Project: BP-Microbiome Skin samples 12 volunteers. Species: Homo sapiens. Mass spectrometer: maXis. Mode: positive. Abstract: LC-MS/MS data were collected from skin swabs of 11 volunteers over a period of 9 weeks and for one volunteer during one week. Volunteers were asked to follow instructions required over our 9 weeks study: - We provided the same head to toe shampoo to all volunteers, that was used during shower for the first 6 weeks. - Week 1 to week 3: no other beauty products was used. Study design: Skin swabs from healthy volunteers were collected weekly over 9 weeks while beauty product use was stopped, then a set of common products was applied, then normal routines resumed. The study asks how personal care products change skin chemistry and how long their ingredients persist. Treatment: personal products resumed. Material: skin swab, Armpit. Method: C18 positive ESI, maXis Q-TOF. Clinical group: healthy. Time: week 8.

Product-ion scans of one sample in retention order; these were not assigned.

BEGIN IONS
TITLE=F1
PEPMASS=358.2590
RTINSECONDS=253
358.2603 100
349.2184 14
323.1803 13
308.2021 11
294.2098 11
293.3580 13
282.1797 12
281.1354 10
234.0607 13
223.8792 11
171.8013 11
164.0760 19
163.0751 33
156.1456 12
141.0913 16
105.0278 18
95.0856 15
85.0278 25
END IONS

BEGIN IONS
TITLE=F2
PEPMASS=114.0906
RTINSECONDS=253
114.0913 100
114.0662 43
END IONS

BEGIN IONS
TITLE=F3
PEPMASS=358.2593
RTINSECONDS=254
358.2599 100
325.2530 12
321.2358 12
295.1279 10
261.1070 11
213.1573 9
197.1584 10
182.0598 10
169.1177 10
167.0045 9
163.0741 17
155.1413 17
151.1413 9
145.0335 10
137.1360 22
133.0993 11
95.0846 16
93.0678 9
END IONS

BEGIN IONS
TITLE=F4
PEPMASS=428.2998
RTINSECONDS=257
428.2984 100
359.2301 18
347.7082 15
341.1891 17
294.0905 16
145.0526 15
144.1042 15
141.1267 17
139.0773 17
136.0927 15
135.0788 15
133.0969 15
127.1224 17
111.0420 21
107.0914 15
99.0787 24
93.0721 15
85.0260 22
END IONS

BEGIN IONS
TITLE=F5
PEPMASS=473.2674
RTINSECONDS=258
473.2656 100
425.2583 25
326.0958 20
295.2271 57
282.1529 20
279.2321 18
277.2172 44
259.2096 20
257.1103 21
233.0794 18
225.1063 18
217.1665 20
197.1471 30
197.0550 22
179.0459 61
157.1158 31
114.1023 18
99.0781 18
END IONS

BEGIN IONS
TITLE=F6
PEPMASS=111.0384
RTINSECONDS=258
107.0214 65
105.0155 45
100.0281 45
99.0115 89
98.9178 19
97.0276 40
96.0109 100
90.9493 48
88.0233 60
87.0951 10
87.0046 58
79.0173 56
75.9240 37
END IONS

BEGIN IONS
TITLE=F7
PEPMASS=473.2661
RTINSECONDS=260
473.2650 100
380.2977 20
303.0898 18
295.2540 19
279.2329 16
277.2162 30
231.2468 19
209.0558 18
205.1224 19
179.1422 16
179.0477 54
175.1525 33
163.1097 17
135.1181 19
121.0247 18
116.0235 22
105.0664 16
99.0823 22
END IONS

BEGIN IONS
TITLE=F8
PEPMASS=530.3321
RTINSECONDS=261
522.8315 25
477.2749 31
463.1709 30
451.2863 28
317.1300 26
301.1066 31
280.1629 30
279.1989 24
274.9930 49
258.2363 60
257.2266 100
254.1861 35
228.8499 29
188.1501 30
165.0903 27
158.9000 28
149.0540 28
141.0186 38
END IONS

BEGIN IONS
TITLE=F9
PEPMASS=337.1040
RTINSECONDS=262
337.1001 100
335.2592 28
335.1828 34
321.3175 15
321.1393 25
314.9108 23
309.1275 14
279.1523 13
273.8898 32
261.2000 13
247.8243 47
202.1099 34
189.1276 22
176.0719 32
151.0655 41
117.0686 21
81.0214 4
END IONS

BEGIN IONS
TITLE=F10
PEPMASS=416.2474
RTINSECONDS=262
416.2496 100
397.2368 50
383.2286 45
381.2116 45
372.9485 49
304.1809 64
237.0475 42
193.1621 45
189.1248 48
174.0781 53
163.1097 48
157.1033 54
155.1064 55
151.1119 60
145.0969 69
142.9378 79
122.0240 80
99.0793 71
END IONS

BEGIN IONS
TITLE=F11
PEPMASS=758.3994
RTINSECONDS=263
678.4578 69
648.6716 44
641.1851 38
541.3190 31
533.2141 40
505.1787 31
499.0228 50
455.1372 34
388.2129 66
324.8763 34
308.2573 76
290.2520 36
273.2249 100
255.2066 56
223.7453 41
193.1262 34
131.0840 36
116.0021 34
END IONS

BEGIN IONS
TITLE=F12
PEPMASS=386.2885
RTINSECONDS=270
386.2879 100
384.2700 24
384.1607 21
377.2373 23
369.2263 24
367.1132 22
324.2639 35
311.2316 20
301.0755 26
295.1139 28
273.1829 22
266.8265 22
259.1990 28
249.1059 20
169.1253 21
165.1675 21
103.0346 36
95.0476 29
END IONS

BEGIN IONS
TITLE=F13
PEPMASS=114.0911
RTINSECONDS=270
114.0920 100
91.8539 14
END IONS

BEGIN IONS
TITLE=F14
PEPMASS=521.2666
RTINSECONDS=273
521.2731 83
519.3314 59
519.2560 37
519.2108 35
519.0160 41
515.1962 35
511.4220 36
510.0159 62
507.4856 43
504.3348 47
498.4930 100
474.1620 44
372.9756 37
179.0467 33
175.1473 42
161.0396 49
125.0910 49
123.0406 46
END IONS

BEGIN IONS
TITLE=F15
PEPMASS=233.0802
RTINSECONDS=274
233.0793 100
217.1108 24
161.0674 63
155.0050 36
124.9954 4
END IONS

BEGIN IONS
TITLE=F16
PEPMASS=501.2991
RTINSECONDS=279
501.3018 100
484.3057 29
409.1837 21
324.2595 22
323.2614 44
305.2539 28
284.0594 22
269.2390 25
235.1721 27
209.1593 22
174.1307 48
173.1304 33
172.1245 21
162.0208 32
145.0597 26
129.0685 23
127.1179 23
96.1283 23
END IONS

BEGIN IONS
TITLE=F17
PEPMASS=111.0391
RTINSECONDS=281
99.0148 72
88.0233 100
87.0023 70
END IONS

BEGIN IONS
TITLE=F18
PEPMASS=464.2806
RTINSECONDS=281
462.3369 59
462.2867 79
445.2298 67
404.2126 61
320.9042 95
319.1368 58
295.2403 71
279.1124 97
278.7539 94
252.8914 86
245.1310 98
241.1417 70
185.1302 89
181.0845 59
147.0754 82
140.0683 77
133.0647 61
123.0781 100
END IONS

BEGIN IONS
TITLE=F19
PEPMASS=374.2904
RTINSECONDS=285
374.2905 100
372.2660 26
357.2814 36
343.1162 22
332.8907 18
332.2273 11
302.2187 41
277.2263 30
267.0900 22
240.9631 46
228.0269 32
205.1027 25
204.9234 39
202.9561 39
200.8827 22
197.0915 35
151.1072 26
91.0537 34
END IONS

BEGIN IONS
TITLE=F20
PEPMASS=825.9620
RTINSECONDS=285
825.9695 100
823.3053 41
707.4255 40
650.3343 44
620.1199 51
607.0711 42
501.0016 40
400.7993 38
365.2709 41
335.9188 46
306.8464 39
281.9930 45
252.9266 41
244.8824 49
237.0447 44
226.8936 62
211.1306 39
121.0620 45
END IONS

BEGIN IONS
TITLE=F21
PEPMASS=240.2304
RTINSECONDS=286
240.2273 100
221.1511 36
176.1458 4
149.0589 25
142.0752 40
125.0332 34
END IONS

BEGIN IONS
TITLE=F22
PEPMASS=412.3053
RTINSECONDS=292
412.3046 100
410.4958 23
394.1646 22
392.0993 32
390.2318 30
379.2480 25
351.1715 27
349.1368 23
333.2024 27
304.0910 41
271.0811 27
259.1768 27
228.1258 26
156.1034 27
141.0913 32
137.1336 35
99.0809 36
85.0242 31
END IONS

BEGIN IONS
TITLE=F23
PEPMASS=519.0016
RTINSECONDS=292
517.2424 35
509.9981 37
507.5070 100
498.4914 73
404.0850 39
377.0446 38
333.2060 45
320.9187 43
317.2328 50
307.1945 52
283.1255 45
252.1556 43
221.1157 36
210.9023 43
197.1109 44
173.0822 42
125.0955 34
99.0445 38
END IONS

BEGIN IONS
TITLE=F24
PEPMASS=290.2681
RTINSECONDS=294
290.2645 100
272.2606 41
245.1498 37
213.1572 44
192.0862 5
173.1353 45
121.1079 35
97.0661 34
90.9777 43
END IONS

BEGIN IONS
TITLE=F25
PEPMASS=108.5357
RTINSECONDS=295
101.8897 11
101.0427 36
98.0104 95
91.0232 100
END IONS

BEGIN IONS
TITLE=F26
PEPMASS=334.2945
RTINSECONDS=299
334.2984 100
316.7655 36
316.3022 45
316.2775 18
312.1301 35
280.2694 43
279.2387 37
263.2570 12
196.8653 25
177.0889 45
173.1039 38
151.0899 33
151.0679 39
150.0633 22
149.0573 39
125.1310 29
102.0704 40
95.0884 49
END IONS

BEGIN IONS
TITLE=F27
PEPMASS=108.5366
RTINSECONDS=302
98.5135 100
98.0124 63
89.9585 38
END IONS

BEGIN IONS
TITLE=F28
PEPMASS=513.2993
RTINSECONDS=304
507.5136 41
496.2733 48
382.3270 100
376.2534 43
367.2122 43
364.3153 49
329.0675 40
317.2468 40
251.2030 42
248.1279 40
245.9346 43
243.1493 48
218.1518 44
217.1547 39
173.8893 45
162.0249 55
161.1354 46
125.0598 48
END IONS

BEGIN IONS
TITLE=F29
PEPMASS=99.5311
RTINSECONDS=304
97.0288 49
88.0220 100
79.0194 55
END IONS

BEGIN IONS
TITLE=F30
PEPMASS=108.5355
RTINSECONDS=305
98.5136 100
97.5151 48
96.0094 76
89.5254 45
87.0060 71
82.3581 5
END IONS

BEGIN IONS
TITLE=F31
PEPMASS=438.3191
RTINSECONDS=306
438.3184 100
421.2419 6
379.2380 7
378.2340 6
337.2091 7
323.1550 8
298.8890 7
296.1733 10
241.1138 9
232.9669 7
163.1155 9
151.1156 12
144.1011 8
142.9627 8
109.1064 9
107.0871 11
99.0830 11
85.0974 7
END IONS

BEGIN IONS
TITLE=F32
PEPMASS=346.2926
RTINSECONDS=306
346.2930 68
344.3354 47
344.2823 100
327.1122 25
326.1781 44
322.9120 25
286.2041 35
278.1400 40
241.2466 40
231.1016 35
227.2030 75
215.0535 33
173.1011 27
151.0678 34
143.0697 34
123.0802 44
99.0443 32
85.0299 50
END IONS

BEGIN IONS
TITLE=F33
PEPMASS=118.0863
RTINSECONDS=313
118.0859 100
107.0316 25
END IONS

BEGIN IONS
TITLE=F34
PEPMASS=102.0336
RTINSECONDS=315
97.0272 53
92.0255 55
88.0531 10
88.0213 100
END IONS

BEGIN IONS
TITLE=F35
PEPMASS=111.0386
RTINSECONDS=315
111.0357 47
99.0167 29
97.0309 100
92.1075 26
88.0207 51
87.0042 31
79.0155 36
END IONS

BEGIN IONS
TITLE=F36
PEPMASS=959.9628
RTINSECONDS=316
959.9555 100
957.9786 52
956.4471 37
929.6971 37
806.0565 35
797.3940 38
777.8293 57
685.0236 36
407.9425 39
357.9053 38
353.9225 35
337.1002 37
332.2271 52
317.1763 39
295.1996 39
268.1403 37
141.0701 41
140.0684 35
END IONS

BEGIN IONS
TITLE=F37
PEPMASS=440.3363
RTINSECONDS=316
440.3379 100
363.2220 7
304.8959 7
279.2292 8
261.2250 7
261.1071 6
251.2442 7
204.9461 6
164.1499 6
163.1474 6
159.1057 7
155.9992 6
147.1406 7
147.1161 8
144.1000 6
135.1230 6
109.0997 6
99.0786 10
END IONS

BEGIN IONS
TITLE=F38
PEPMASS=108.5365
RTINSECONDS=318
100.2470 16
98.5117 100
97.5152 23
96.0095 21
END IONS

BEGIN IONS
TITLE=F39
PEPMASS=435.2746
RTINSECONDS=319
435.2750 69
433.2316 42
419.3593 40
408.8499 56
401.2326 38
399.2283 48
375.2131 73
367.1476 51
365.1316 52
340.9393 53
317.6718 100
306.2716 16
278.8535 59
259.1574 66
248.9867 73
246.1841 36
146.1198 48
END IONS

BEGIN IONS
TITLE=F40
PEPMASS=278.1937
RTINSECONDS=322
275.9268 67
233.1279 100
205.0996 40
192.0806 63
178.0824 80
END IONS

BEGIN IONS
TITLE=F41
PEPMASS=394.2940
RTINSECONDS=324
394.2961 100
382.3826 12
378.2568 12
370.2091 18
359.0946 20
335.1976 12
333.2025 39
331.2133 15
289.7940 26
268.2672 14
263.0701 16
252.1241 15
232.9248 19
207.1146 21
163.0388 19
144.1013 21
115.0706 13
107.0811 22
END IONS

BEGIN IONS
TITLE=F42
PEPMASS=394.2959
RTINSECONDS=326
392.7848 81
387.2415 43
379.1322 54
377.0526 53
365.1663 42
365.1207 41
350.8925 51
342.8953 56
333.2040 67
326.8972 47
306.8394 50
290.2477 49
253.0467 49
227.0733 100
195.1206 57
183.9611 50
174.0784 46
99.0485 74
END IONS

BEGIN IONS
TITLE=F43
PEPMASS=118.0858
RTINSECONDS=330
118.0862 100
108.0150 17
END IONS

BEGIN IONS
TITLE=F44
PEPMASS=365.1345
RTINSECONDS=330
365.1396 100
363.2048 40
361.1204 39
348.3128 27
347.2303 22
335.0120 36
273.2259 31
251.1182 28
245.7385 14
228.2850 5
223.0710 34
146.9960 40
130.0484 39
114.0535 27
107.0853 48
END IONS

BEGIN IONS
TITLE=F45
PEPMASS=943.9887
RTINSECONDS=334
943.9860 100
911.6322 35
725.2484 36
644.2245 40
633.2622 29
623.2323 32
616.3878 36
613.3908 30
587.1314 28
571.7048 44
558.9058 29
540.8710 46
493.2804 27
492.8831 28
436.9888 38
337.1038 48
335.2194 26
314.9675 29
END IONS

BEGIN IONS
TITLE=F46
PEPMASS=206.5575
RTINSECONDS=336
201.9378 22
197.0117 40
179.0008 56
160.9918 31
137.0918 24
116.9978 8
106.0387 51
105.0347 100
76.0748 12
END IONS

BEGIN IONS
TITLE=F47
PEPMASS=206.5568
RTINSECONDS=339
105.0339 100
END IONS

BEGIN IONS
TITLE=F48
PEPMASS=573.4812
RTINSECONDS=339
573.4786 100
567.8375 15
557.2057 18
529.1233 16
440.3725 32
433.0953 17
412.8594 16
377.8170 18
339.2924 16
337.1000 16
298.9547 18
289.1503 26
273.0550 15
263.2281 17
231.1472 16
161.1347 17
160.1357 60
135.1205 21
END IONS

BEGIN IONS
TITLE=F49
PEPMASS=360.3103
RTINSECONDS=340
360.3131 51
341.1672 35
341.1396 100
323.2662 38
313.1989 34
312.1935 40
294.8615 34
271.2186 29
255.2776 53
244.7298 39
223.0918 36
179.1478 35
172.9392 54
163.0741 100
132.1035 31
127.1113 42
105.0482 35
105.0328 42
END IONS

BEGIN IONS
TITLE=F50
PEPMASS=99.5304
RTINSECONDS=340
99.5278 62
97.0290 100
90.5218 55
88.0215 52
87.5130 37
END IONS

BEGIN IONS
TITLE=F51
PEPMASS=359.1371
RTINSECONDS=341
317.8494 28
312.9352 24
305.2639 31
296.2765 25
293.2118 27
290.9288 30
257.1264 31
255.2369 30
255.2284 26
229.1569 31
220.9283 27
199.1256 24
185.0385 25
168.1033 29
163.0947 24
163.0736 100
139.1196 33
105.0258 26
END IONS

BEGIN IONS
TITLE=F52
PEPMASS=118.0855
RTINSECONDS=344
118.1077 12
118.0859 100
END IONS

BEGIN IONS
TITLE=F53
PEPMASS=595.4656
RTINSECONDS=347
595.4692 100
575.3702 38
571.9232 44
551.1035 60
526.8256 35
493.9293 37
460.8807 41
453.7390 44
418.2489 62
364.8886 48
338.1263 44
332.9375 39
323.1875 50
297.0501 41
285.2971 36
177.1075 49
170.9581 62
160.1333 56
END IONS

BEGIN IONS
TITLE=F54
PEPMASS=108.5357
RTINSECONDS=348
98.5129 100
96.0055 14
90.9492 41
90.6670 4
83.9953 4
END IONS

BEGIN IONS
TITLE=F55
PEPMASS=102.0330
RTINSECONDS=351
97.0259 59
88.0239 100
79.0138 7
END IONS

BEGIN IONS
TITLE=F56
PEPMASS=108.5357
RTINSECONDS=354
100.0143 15
99.5337 18
98.5113 100
97.5152 22
97.2386 12
90.5233 18
87.0052 23
END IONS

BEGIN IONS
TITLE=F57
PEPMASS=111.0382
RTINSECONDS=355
109.5159 28
108.5387 31
108.5197 34
99.5313 53
99.5145 28
98.5121 100
97.0054 25
92.9448 22
90.5241 30
88.3126 14
88.0028 33
END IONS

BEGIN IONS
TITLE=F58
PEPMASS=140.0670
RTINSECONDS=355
140.0679 100
120.9810 29
102.9708 56
93.0658 25
85.1048 27
84.9618 14
END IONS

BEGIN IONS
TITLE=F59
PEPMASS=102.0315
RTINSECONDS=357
97.0290 98
88.0239 100
79.0161 49
END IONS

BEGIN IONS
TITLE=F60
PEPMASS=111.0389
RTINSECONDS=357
109.0173 89
97.0258 100
88.0252 44
87.0024 67
END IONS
